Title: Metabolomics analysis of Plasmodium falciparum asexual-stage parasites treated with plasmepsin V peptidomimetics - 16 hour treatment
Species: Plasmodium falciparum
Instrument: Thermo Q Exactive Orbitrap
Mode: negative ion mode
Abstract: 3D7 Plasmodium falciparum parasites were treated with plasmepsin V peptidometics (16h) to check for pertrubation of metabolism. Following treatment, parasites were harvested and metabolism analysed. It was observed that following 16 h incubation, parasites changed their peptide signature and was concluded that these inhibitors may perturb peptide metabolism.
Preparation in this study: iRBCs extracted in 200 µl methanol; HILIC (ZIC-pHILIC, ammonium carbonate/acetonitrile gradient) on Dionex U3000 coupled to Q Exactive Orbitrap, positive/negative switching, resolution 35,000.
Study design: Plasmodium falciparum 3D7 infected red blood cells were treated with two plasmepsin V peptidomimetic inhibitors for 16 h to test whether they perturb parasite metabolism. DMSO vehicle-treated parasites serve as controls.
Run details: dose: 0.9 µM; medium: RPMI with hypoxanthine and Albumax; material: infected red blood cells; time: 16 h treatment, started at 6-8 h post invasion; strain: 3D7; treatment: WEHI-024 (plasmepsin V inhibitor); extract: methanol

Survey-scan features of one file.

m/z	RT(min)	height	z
385.234	7.59	4.2e5	1
338.245	7.59	4.0e5	-
171.103	7.59	4.0e5	-
203.093	7.59	4.0e5	-
227.129	7.59	3.9e5	-
225.161	7.60	1.4e8	1
451.329	7.60	1.1e8	1
513.329	7.60	7.1e7	1
677.499	7.60	3.9e7	1
353.049	7.60	3.7e7	1
739.499	7.60	3.7e7	1
473.311	7.60	7.6e6	1
761.482	7.60	5.2e6	1
527.345	7.60	4.2e6	1
699.481	7.60	4.1e6	1
101.061	7.60	3.7e6	-
487.306	7.60	3.3e6	1
535.311	7.60	3.3e6	1
667.423	7.60	3.1e6	2
313.119	7.60	3.1e6	1
237.125	7.60	2.5e6	1
495.292	7.60	2.4e6	1
557.294	7.60	2.0e6	1
753.516	7.60	1.9e6	1
783.464	7.60	1.9e6	1
238.072	7.60	1.3e6	-
845.465	7.60	1.1e6	1
157.051	7.60	1.1e6	-
171.066	7.60	1.1e6	-
579.276	7.60	1.1e6	1
352.065	7.60	1.0e6	-
206.033	7.60	8.7e5	-
619.294	7.60	8.7e5	-
452.279	7.60	7.8e5	-
666.416	7.60	7.4e5	2
805.450	7.60	6.8e5	-
721.461	7.60	6.8e5	-
213.041	7.60	6.3e5	-
517.274	7.60	6.3e5	-
185.082	7.60	6.2e5	-
287.161	7.60	5.7e5	-
176.021	7.60	5.6e5	-
601.257	7.60	5.4e5	-
653.407	7.60	5.4e5	2
597.311	7.60	5.3e5	-
478.294	7.60	5.0e5	-
187.097	7.60	4.9e5	-
464.302	7.60	4.8e5	-
157.087	7.60	4.8e5	-
641.276	7.60	4.6e5	-
131.071	7.60	4.2e5	-
201.113	7.60	3.8e5	-
255.114	7.60	3.8e5	-
159.103	7.60	3.7e5	-
121.030	7.62	3.2e7	1
233.103	7.62	3.3e6	-
172.134	7.62	2.5e6	-
152.072	7.62	2.4e6	-
528.267	7.62	1.8e6	1
474.235	7.62	1.4e6	-
375.031	7.62	1.3e6	-
210.077	7.62	1.2e6	-
224.166	7.62	1.2e6	-
208.062	7.62	1.2e6	-
411.273	7.62	1.1e6	-
129.056	7.62	9.8e5	-
143.071	7.62	9.4e5	-
317.115	7.62	8.7e5	-
137.048	7.62	8.6e5	-
298.190	7.62	7.8e5	-
867.445	7.62	5.7e5	-
823.481	7.62	5.6e5	-
180.067	7.62	5.4e5	-
415.024	7.62	5.3e5	-
241.145	7.62	5.2e5	-
172.040	7.62	5.2e5	-
407.280	7.62	5.1e5	-
133.087	7.62	5.0e5	-
201.125	7.62	4.8e5	-
138.056	7.63	2.1e7	1
204.028	7.63	8.8e5	-
147.066	7.63	6.1e5	-
230.013	7.63	4.9e5	-
236.614	7.63	4.8e5	-
143.035	7.63	4.7e5	-
145.984	7.76	7.9e5	-
230.936	7.76	4.0e5	-
272.922	7.80	2.4e6	1
356.904	7.80	9.5e5	1
250.940	7.80	4.0e5	-
168.067	7.84	1.5e6	-
133.992	7.85	1.0e6	-
194.049	7.90	3.7e5	-
579.811	7.91	5.5e5	-
389.877	7.91	4.8e5	-
771.745	7.93	4.3e5	-
188.939	7.95	3.1e7	-
228.932	7.95	2.9e7	-
294.904	7.95	1.5e7	-
206.950	7.95	1.3e7	-
400.868	7.95	1.2e7	1
334.896	7.95	1.2e7	-
184.968	7.95	8.9e6	-
140.978	7.95	6.0e6	-
312.914	7.95	5.3e6	-
347.886	7.95	3.7e6	1
440.860	7.95	3.3e6	1
367.882	7.95	2.7e6	-
612.798	7.95	2.6e6	1
506.832	7.95	2.6e6	-
268.924	7.95	2.2e6	-
824.727	7.95	2.0e6	1
930.692	7.95	1.0e6	1
718.762	7.95	8.9e5	-
559.815	7.95	5.7e5	-
190.944	7.95	4.7e5	-
738.760	7.95	4.5e5	-
348.388	7.95	4.4e5	2
1036.656	7.95	4.1e5	-
378.886	8.02	1.4e6	-
440.887	8.09	6.5e5	-
229.935	8.10	6.6e5	-
295.907	8.10	5.6e5	-
484.850	8.13	1.3e6	1
189.943	8.23	7.7e5	-
142.066	8.26	3.9e5	-
186.056	8.28	1.1e6	1
162.960	8.32	6.1e6	1
462.868	8.35	3.7e5	-
122.968	8.37	1.7e7	1
178.051	8.39	5.2e5	-
314.900	8.42	3.9e5	-
791.743	8.42	3.8e5	-
218.103	8.53	6.7e5	-
96.988	8.56	4.8e5	-
685.778	8.91	5.0e5	-
179.059	8.91	4.9e5	-
359.125	8.95	7.8e5	1
665.779	8.97	6.0e5	-
632.795	9.00	4.3e5	-
89.024	9.44	7.4e5	-
89.024	9.71	2.3e6	1
164.072	9.73	4.7e6	1
384.905	9.80	4.6e5	-
351.919	9.84	5.2e5	2
404.901	9.84	3.8e5	-
331.923	9.85	6.4e5	-
342.963	9.85	3.9e5	-
135.031	9.87	2.1e7	1
302.970	9.87	2.0e6	1
368.942	9.87	1.4e6	1
408.934	9.87	6.6e5	-
157.013	9.88	8.0e6	1
197.006	9.88	4.6e6	1
262.977	9.88	2.0e6	-
219.014	9.88	1.0e6	1
474.906	9.88	5.4e5	-
439.076	9.88	4.9e5	1
315.034	9.88	4.7e5	-
337.016	9.88	4.6e5	1
293.052	9.88	4.6e5	1
236.998	9.90	1.3e6	-
417.094	9.90	6.6e5	1
278.941	9.90	3.5e5	-
395.112	9.91	7.5e5	1
298.937	9.91	5.9e5	-
237.051	9.94	3.7e5	-
237.138	9.94	3.6e5	-
660.950	10.11	3.9e5	-
554.985	10.13	5.9e5	1
576.967	10.14	6.5e5	1
128.035	10.22	8.6e6	1
150.017	10.22	4.0e5	-
237.072	10.24	4.3e5	-
405.030	10.31	1.9e6	1
471.002	10.31	1.0e6	1
130.087	10.33	9.6e6	1
533.002	10.33	5.2e5	-
387.046	10.39	5.6e5	-
365.038	10.41	5.4e6	1
916.602	10.41	1.2e6	-
625.120	10.41	9.1e5	-
237.046	10.41	8.1e5	-
449.020	10.41	6.9e5	-
427.038	10.41	6.6e5	-
301.061	10.41	4.2e5	-
300.070	10.42	9.7e5	-
863.219	10.44	5.0e5	-
257.058	10.45	8.6e5	-
604.140	10.45	4.3e5	-
581.156	10.47	6.6e5	1
237.031	10.47	3.6e5	-
299.092	10.48	9.4e6	1
343.056	10.48	4.7e6	1
237.059	10.48	1.7e6	-
237.138	10.48	1.4e6	-
758.259	10.48	5.9e5	-
303.063	10.50	2.6e6	-
277.084	10.50	1.7e6	1
713.291	10.50	1.1e6	-
237.091	10.51	3.9e8	1
259.073	10.51	4.2e7	1
475.190	10.51	2.6e7	1
497.172	10.51	2.2e7	1
299.066	10.51	9.0e6	-
519.154	10.51	5.2e6	1
603.137	10.51	1.8e6	-
995.354	10.51	6.3e5	1
1017.337	10.51	5.4e5	-
136.007	10.51	5.3e5	-
917.602	10.51	4.9e5	-
735.272	10.53	2.5e6	1
757.256	10.53	1.9e6	-
541.135	10.53	4.3e5	-
237.111	10.54	2.5e6	-
714.293	10.54	4.8e5	1
93.973	10.54	4.7e5	-
689.430	10.56	8.5e6	1
779.237	10.56	9.2e5	-
463.260	10.56	4.7e5	-
915.599	10.57	2.2e6	-
259.129	10.57	3.9e5	-
237.144	10.59	5.3e5	-
237.123	10.60	1.3e6	-
471.002	10.66	6.4e5	-
322.069	10.66	4.3e5	-
146.046	10.68	4.4e5	-
576.967	10.70	4.8e5	1
740.496	10.71	9.6e5	1
514.325	10.74	6.7e6	1
162.960	10.77	1.1e6	-
228.932	10.79	3.3e6	1
130.087	10.80	8.2e6	1
178.072	10.80	8.5e5	1
206.950	10.84	2.0e6	-
146.966	10.93	2.4e6	-
100.986	10.95	4.1e6	-
294.904	11.00	2.0e6	-
718.762	11.00	3.8e5	-
100.986	11.01	4.0e6	-
612.798	11.01	9.8e5	1
824.727	11.01	7.8e5	1
367.882	11.03	9.4e5	-
506.832	11.03	8.4e5	-
400.868	11.05	2.8e6	-
334.896	11.05	1.8e6	-
312.914	11.05	7.6e5	-
546.823	11.05	3.6e5	-
347.886	11.06	1.2e6	1
930.692	11.06	4.0e5	-
100.986	11.13	3.7e6	-
188.036	11.16	4.3e5	1
148.044	11.19	3.1e6	1
232.026	11.19	3.7e5	-
203.083	11.29	1.6e6	1
100.986	11.35	3.0e6	-
484.850	11.47	4.1e5	-
440.861	11.50	8.6e5	-
222.098	11.68	4.1e5	-
166.054	11.69	1.8e6	-
100.986	11.95	1.7e6	-
149.046	11.98	4.6e5	1
116.072	12.08	2.1e6	1
177.041	12.18	3.7e6	-
100.986	12.26	1.1e6	-
513.329	12.31	2.2e6	-
114.056	12.31	1.2e6	-
226.165	12.34	4.6e5	1
290.088	12.37	8.5e5	1
236.078	12.42	4.2e5	1
287.052	12.50	1.1e6	-
135.030	12.58	2.4e6	1
253.087	12.62	4.3e5	1
320.093	12.65	5.6e5	1
222.098	12.68	6.4e5	-
451.329	12.73	3.5e6	1
180.067	12.78	5.0e6	1
191.056	12.78	1.2e6	1
179.056	12.80	6.7e6	1
202.049	12.80	1.3e6	1
242.041	12.81	7.5e5	-
308.013	12.83	6.1e5	1
156.943	13.09	3.7e5	-
290.088	13.11	1.6e6	1
100.986	13.21	5.1e5	-
204.913	13.27	7.2e5	1
346.056	13.44	2.2e6	1
220.887	13.44	3.9e5	-
165.020	13.45	2.0e6	-
318.077	13.45	3.7e5	1
100.986	13.45	3.6e5	-
96.970	13.53	4.5e5	-
578.010	13.53	3.9e5	1
662.103	13.56	1.1e7	1
700.060	13.56	4.8e5	1
684.086	13.56	4.1e5	1
540.052	13.58	2.1e6	1
377.130	13.63	5.3e5	-
96.970	13.64	2.5e6	-
219.028	13.66	4.6e5	1
698.081	13.67	4.8e5	1
181.072	13.72	1.4e7	1
255.005	13.74	3.6e5	-
197.808	13.77	2.0e6	-
195.811	13.77	1.6e6	-
199.805	13.77	1.0e6	-
195.051	13.80	1.3e7	1
217.048	13.82	4.1e7	1
96.970	13.82	9.3e6	-
98.967	13.82	4.2e6	-
165.041	13.82	1.8e6	1
197.808	13.85	1.3e7	-
195.811	13.85	1.0e7	-
199.805	13.85	6.1e6	-
201.802	13.85	1.4e6	-
162.839	13.85	1.1e6	-
160.842	13.85	1.1e6	-
134.895	13.85	9.0e5	-
507.082	13.85	4.0e5	1
471.105	13.88	5.1e5	-
373.209	13.93	3.8e5	-
332.697	13.94	4.9e5	-
184.832	13.94	4.3e5	-
334.694	13.94	3.9e5	-
258.764	13.96	4.8e5	-
96.970	13.99	1.5e7	1
275.054	14.01	4.1e6	1
166.028	14.01	5.2e5	-
108.902	14.04	2.1e6	-
110.899	14.04	1.4e6	-
245.078	14.04	1.0e6	1
191.056	14.04	5.8e5	1
132.868	14.05	4.0e5	-
261.137	14.07	2.5e6	1
130.051	14.08	1.4e6	1
215.033	14.10	5.6e7	1
134.926	14.10	8.4e5	-
90.936	14.10	5.0e5	-
170.833	14.12	5.7e5	-
168.836	14.12	4.1e5	-
275.088	14.13	1.1e6	1
417.965	14.13	5.0e5	1
487.306	14.15	1.1e7	1
713.476	14.15	4.0e6	1
272.089	14.15	6.0e5	1
166.039	14.15	5.6e5	-
172.831	14.15	4.5e5	-
306.077	14.16	3.5e7	1
88.040	14.16	9.8e5	-
380.009	14.16	7.0e5	1
136.923	14.18	3.7e5	-
344.033	14.19	2.6e6	1
152.535	14.21	1.1e6	2
130.062	14.24	2.7e6	1
203.995	14.24	4.8e5	-
88.040	14.27	1.1e6	1
230.018	14.29	4.7e5	-
168.018	14.30	7.4e5	1
334.126	14.33	4.3e5	1
118.051	14.35	1.7e6	1
298.115	14.35	1.5e6	1
244.059	14.37	2.0e6	1
89.024	14.37	3.9e5	-
182.059	14.38	7.7e5	1
154.062	14.40	3.2e6	-
531.255	14.49	4.2e5	1
195.051	14.54	1.9e6	1
247.094	14.57	6.0e5	1
321.914	14.60	1.0e6	1
146.046	14.62	2.7e7	1
184.002	14.62	6.2e6	1
128.035	14.62	1.5e6	1
239.968	14.62	1.3e6	1
95.986	14.62	8.7e5	-
283.958	14.62	6.6e5	1
364.065	14.65	3.9e5	-
89.024	14.67	7.2e5	-
119.035	14.70	4.0e5	-
179.056	14.73	2.0e6	1
89.024	14.73	7.2e5	-
113.024	14.73	5.4e5	1
161.046	14.73	5.1e5	-
101.024	14.73	4.5e5	1
158.970	14.73	4.0e5	-
325.125	14.75	6.5e6	1
145.062	14.81	3.4e7	1
127.051	14.81	1.3e6	1
329.087	14.81	5.9e5	1
367.043	14.81	3.7e5	1
183.018	14.82	6.0e6	1
245.018	14.82	2.4e6	1
597.398	14.82	3.8e5	1
513.329	14.84	1.8e6	-
238.984	14.84	1.8e6	1
320.930	14.84	1.5e6	1
282.974	14.84	1.4e6	-
382.930	14.86	3.8e5	-
420.886	14.87	5.5e5	1
452.332	14.92	1.1e6	1
171.007	14.95	2.5e6	1
